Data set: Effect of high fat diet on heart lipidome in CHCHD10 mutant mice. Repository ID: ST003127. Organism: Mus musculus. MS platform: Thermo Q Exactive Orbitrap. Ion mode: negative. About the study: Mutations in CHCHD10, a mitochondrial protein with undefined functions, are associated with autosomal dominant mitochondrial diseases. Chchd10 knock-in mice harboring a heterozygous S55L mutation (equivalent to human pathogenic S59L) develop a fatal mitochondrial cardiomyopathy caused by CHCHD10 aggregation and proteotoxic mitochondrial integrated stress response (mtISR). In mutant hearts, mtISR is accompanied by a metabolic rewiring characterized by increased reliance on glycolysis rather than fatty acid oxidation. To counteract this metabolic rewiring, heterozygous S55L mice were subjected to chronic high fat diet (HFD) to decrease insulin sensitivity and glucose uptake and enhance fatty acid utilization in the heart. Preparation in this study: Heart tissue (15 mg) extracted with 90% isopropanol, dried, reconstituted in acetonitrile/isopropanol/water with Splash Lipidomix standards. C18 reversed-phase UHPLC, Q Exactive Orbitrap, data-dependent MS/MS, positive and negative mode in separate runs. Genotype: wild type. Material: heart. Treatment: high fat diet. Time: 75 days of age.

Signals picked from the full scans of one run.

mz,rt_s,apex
606.0752,111,2.8e6
694.1032,111,2.4e6
695.0853,111,1.6e6
485.1024,111,1.3e6
565.0487,111,1.2e6
784.1516,111,1.2e6
303.0330,111,1.2e6
324.0873,111,8.7e5
336.0166,111,8.6e5
347.0402,112,2.0e7
346.0562,112,1.3e7
245.0433,112,3.9e6
298.0700,112,1.1e6
296.0084,112,9.3e5
309.1131,113,2.7e6
369.0221,114,1.4e6
384.9962,115,2.2e6
213.0496,115,1.4e6
258.0622,115,8.1e5
228.0517,116,4.1e6
313.1135,116,8.7e5
298.1136,116,8.4e5
292.0589,118,4.0e6
308.0328,118,3.0e6
330.0470,118,1.1e6
323.0888,118,1.0e6
214.0237,118,9.6e5
256.0504,118,9.3e5
275.9563,118,9.1e5
286.9781,119,2.2e7
271.0042,119,1.4e7
293.0332,119,2.9e6
433.9748,119,2.9e6
449.9490,119,2.9e6
574.9637,119,2.9e6
596.9461,119,2.8e6
558.9896,119,2.2e6
612.9202,119,2.0e6
277.0589,119,1.8e6
507.9073,119,1.4e6
207.9688,119,1.3e6
580.9721,119,1.2e6
471.0707,119,1.2e6
510.0109,119,1.2e6
456.0028,119,1.0e6
418.0009,119,1.0e6
357.0895,119,9.9e5
523.8817,119,9.1e5
440.0294,119,9.0e5
309.0167,119,9.0e5
259.9403,119,8.6e5
759.9169,119,8.1e5
509.0266,119,8.0e5
267.0737,120,3.9e7
249.0222,120,6.9e6
392.0886,120,6.7e6
381.0666,120,4.5e6
430.0442,120,3.3e6
537.0077,120,2.4e6
472.0549,120,1.9e6
303.0504,120,1.7e6
499.0518,120,1.5e6
414.0704,120,1.4e6
347.1131,120,1.2e6
335.0613,120,1.1e6
521.0337,120,1.0e6
630.1215,120,8.8e5
380.0825,121,5.9e6
368.0770,121,5.1e6
357.0554,121,4.3e6
302.0664,121,3.2e6
391.1046,121,2.9e6
351.0351,121,1.2e6
312.0953,122,5.3e6
279.0391,122,1.5e6
243.0623,122,1.4e6
305.0128,123,8.5e5
356.1215,125,2.4e6
333.0942,125,1.2e6
218.1035,126,3.3e6
251.9952,126,1.0e6
217.0121,128,9.8e5
374.2454,199,3.1e6
420.2512,199,1.8e6
437.2413,199,1.2e6
568.2693,260,1.7e6
619.2895,268,2.1e7
311.1691,272,1.8e6
595.2900,275,2.2e6
507.2726,301,5.9e6
612.3309,302,6.7e7
621.3045,302,2.5e6
1179.6634,302,1.9e6
629.3208,302,1.8e6
552.3095,302,1.5e6
664.3027,302,1.5e6
602.3025,302,1.0e6
680.3183,303,2.6e6
386.2372,305,8.3e5
325.1842,311,2.4e6
507.2726,314,6.6e6
588.3308,315,4.4e7
1067.6107,315,3.6e6
1091.6110,315,1.2e6
528.3091,315,1.1e6
1131.6633,315,8.0e5
524.2781,316,1.0e8
1049.5644,316,3.1e6
656.3185,316,1.2e6
605.3214,316,8.4e5
592.2657,317,2.1e6
538.3150,321,1.6e6
632.3183,322,1.7e6
504.3097,322,1.6e6
581.3209,322,1.1e6
1083.6630,322,1.1e6
564.3306,323,4.7e7
1043.6112,323,1.6e6
614.3464,325,9.6e6
500.2784,326,4.0e7
1025.5639,326,1.1e6
552.2734,327,2.2e6
568.2656,327,1.2e6
653.3016,332,1.0e6
267.1965,332,8.2e5
571.2888,333,2.2e6
249.9781,333,1.0e6
564.3307,334,4.6e7
476.2782,334,1.0e7
319.2278,334,8.3e6
504.3096,334,1.6e6
1083.6634,334,1.2e6
526.2944,336,5.6e6
632.3183,336,1.8e6
581.3209,336,1.2e6
1019.6113,336,9.1e5
339.1998,340,2.1e6
590.3467,341,3.9e6
614.3465,343,1.1e7
597.3048,343,3.0e6
476.2783,344,1.4e7
509.2883,344,7.2e6
544.2660,345,9.5e5
483.2730,348,2.0e7
551.2606,348,9.9e5
526.2941,354,1.4e7
594.2822,354,1.1e6
540.3309,357,9.9e6
535.3044,357,1.2e6
616.3624,361,3.3e6
489.2778,361,1.4e6
573.3901,365,1.6e6
634.3341,366,2.0e6
583.3365,366,1.2e6
506.3254,366,9.8e5
566.3463,367,3.2e7
460.2835,369,2.5e6
1061.6796,369,2.3e6
540.3307,371,1.7e8
480.3095,371,7.1e6
452.2784,371,1.8e6
1035.6636,372,1.1e7
608.3183,372,3.6e6
557.3207,372,2.5e6
1530.9946,372,1.4e6
1103.6507,372,1.4e6
528.3098,373,3.1e6
592.3028,373,9.8e5
269.2122,375,1.1e6
1068.7227,376,1.6e6
513.3690,377,1.1e6
573.3901,379,3.1e7
485.3378,379,6.5e6
572.3840,379,2.0e6
641.3779,379,1.2e6
1094.7386,379,1.2e6
590.3806,379,8.2e5
566.3464,380,3.8e7
478.2939,380,3.6e6
592.3621,380,2.5e6
506.3251,380,1.3e6
1087.6941,380,8.9e5
634.3340,381,1.8e6
583.3362,381,1.0e6
452.2784,383,3.4e7
973.6269,383,1.4e6
520.2657,384,1.7e6
295.2278,388,1.4e6
553.3255,390,1.9e6
485.3377,391,4.0e7
484.3316,391,2.5e6
971.6832,391,1.4e6
986.6214,391,8.2e5
964.6387,393,2.6e6
478.2940,394,5.0e7
546.2816,394,2.1e6
957.5943,394,1.8e6
592.3621,394,1.4e6
524.3357,396,8.8e6
599.3204,397,4.4e7
667.3081,398,1.5e6
524.3000,402,1.8e6
698.2871,402,1.6e6
390.2688,405,1.2e6
550.3520,405,9.4e5
526.3522,407,9.1e5
554.3468,408,1.7e6
621.3353,408,1.1e6
436.2836,415,2.4e7
511.3043,415,5.4e6
504.2714,415,2.0e6
521.2616,415,8.3e5
873.5751,415,8.3e5
466.2941,423,9.8e5
462.2997,424,1.3e7
530.2869,424,1.2e6
568.3629,430,3.3e6
297.2435,446,2.5e6
620.3341,447,9.4e5
568.3621,449,1.7e8
1091.7259,449,1.1e7
480.3095,449,9.4e6
508.3406,449,6.1e6
636.3497,449,4.6e6
585.3520,449,2.9e6
558.3334,449,1.7e6
1159.7133,449,1.7e6
612.3519,449,8.2e5
594.3779,454,8.4e5
704.3373,456,8.6e5
485.0691,458,1.5e6
557.1087,458,8.2e5
1003.6740,466,9.8e5
1442.9428,467,1.2e6
480.3096,468,1.7e8
961.6267,468,1.9e7
983.6087,468,3.7e6
578.2871,468,1.1e6
1464.9243,468,1.0e6
548.2971,469,5.0e6
565.2878,473,1.9e6
616.2847,473,9.5e5
506.3252,473,9.4e5
327.2331,476,5.4e6
649.3671,486,1.5e6
602.3490,502,1.6e6
303.2332,504,4.5e6
464.3148,510,2.5e7
532.3025,510,2.6e6
929.6381,510,8.1e5
549.2932,511,9.5e5
311.1691,526,1.5e6
325.1846,526,1.4e6
339.2002,526,9.5e5
279.2332,527,1.8e6
299.2595,529,8.1e5
578.3490,531,1.1e6
604.3650,537,2.3e6
923.5075,553,3.1e6
465.3048,559,7.1e6
550.2829,559,7.9e5
923.5072,570,8.2e6
945.4887,570,1.6e6
923.5070,590,1.1e7
945.4884,590,2.2e6
311.1691,623,1.1e6
325.1847,623,1.0e6
281.2489,624,9.9e5
492.3467,628,1.6e6
606.3806,651,9.2e5
632.3962,653,1.9e6
923.5079,689,2.3e6
881.5205,765,1.3e6
922.5630,783,8.2e5
898.5615,821,3.0e6
824.5457,821,9.1e5
901.5449,826,1.1e6
881.5196,828,2.7e6
769.5033,828,2.0e6
848.5459,836,1.4e6
771.5188,842,2.0e6
806.4982,848,1.1e6
745.5503,850,1.1e6
874.5604,855,7.4e7
942.5476,856,4.3e6
891.5503,856,2.4e6
864.5324,856,1.2e6
832.5136,859,1.0e6
1010.5352,859,8.1e5
824.5452,865,1.0e6
857.5187,866,1.7e7
925.5061,866,1.1e6
810.5082,869,2.2e6
883.5343,875,2.5e7
760.4925,875,2.5e6
951.5219,875,1.8e6
848.5452,875,1.2e6
774.5295,877,1.2e6
836.5476,888,9.2e5
833.5192,889,7.0e6
900.5764,890,1.0e6
918.5478,893,3.3e6
867.5504,893,1.8e6
850.5605,895,4.2e7
840.5320,895,8.6e5
808.5137,896,9.1e5
859.5339,901,9.9e6
876.5758,902,5.7e6
786.5080,907,4.7e7
800.5449,907,2.0e6
854.4954,908,3.3e6
824.5451,908,1.1e6
769.5030,908,1.1e6
871.4853,908,9.5e5
1574.0215,908,8.9e5
790.5012,909,1.1e6
733.5504,911,1.4e6
736.4925,916,1.2e6
843.5503,921,1.5e6
826.5608,922,3.4e7
894.5479,922,2.8e6
859.5340,926,1.9e6
760.4922,926,9.1e5
745.5027,932,3.0e7
813.4906,933,2.0e6
830.4811,934,7.9e5
885.5502,937,1.9e6
771.5181,940,2.5e6
871.5342,940,2.1e6
812.5232,941,1.5e6
1179.7370,944,2.3e6
830.4964,945,1.5e6
762.5078,946,1.7e7
776.5240,946,1.2e6
775.5216,946,9.6e5
753.5417,947,1.5e7
752.5358,947,1.0e6
800.5449,948,1.4e6
773.5335,952,2.4e6
944.5633,952,1.0e6
774.5069,952,9.1e5
788.5220,953,4.9e6
918.5476,957,3.7e6
850.5603,961,2.8e8
920.5572,962,8.3e5
790.5364,963,2.9e6
840.5320,963,2.3e6
1546.1054,965,1.0e6
740.5462,966,2.4e7
867.5502,966,2.1e6
739.5404,967,1.6e6
885.5496,968,1.2e6
876.5755,970,2.8e7
909.5497,971,1.8e7
738.5081,971,7.8e6
944.5630,971,9.4e5
770.5129,976,1.1e7
750.5291,981,4.0e6
747.5660,984,4.6e7
815.5536,984,2.7e6
764.5556,984,1.8e6
687.5412,984,1.1e6
1450.1331,984,8.3e5
902.5916,987,1.6e6
1537.0949,987,1.4e6
856.5105,989,2.3e6
834.5289,991,1.1e8
782.6379,992,1.3e7
776.5450,992,4.2e6
744.4977,992,1.0e6
894.5472,996,3.3e6
826.5607,997,2.6e8
766.5390,997,2.3e6
843.5495,997,1.7e6
972.4903,997,8.9e5
816.5319,998,2.0e6
848.5433,998,9.6e5
773.5817,1000,2.6e6
852.5758,1003,9.1e7
221.3900,1003,1.2e6
920.5658,1003,1.1e6
842.5475,1003,8.0e5
885.5497,1004,4.3e8
953.5362,1004,3.0e6
1544.0693,1004,2.3e6
883.5326,1004,1.1e6
762.5079,1007,1.8e8
878.5922,1008,3.4e6
1526.0213,1008,3.3e6
1570.0838,1008,2.5e6
830.4966,1008,2.3e6
911.5651,1009,1.2e7
1552.0366,1012,3.1e6
856.5111,1012,2.1e6
788.5238,1013,1.9e8
1578.0530,1013,2.8e6
746.5133,1013,2.4e6
1596.0999,1013,9.1e5
1520.0697,1014,1.7e6
585.3286,1014,1.4e6
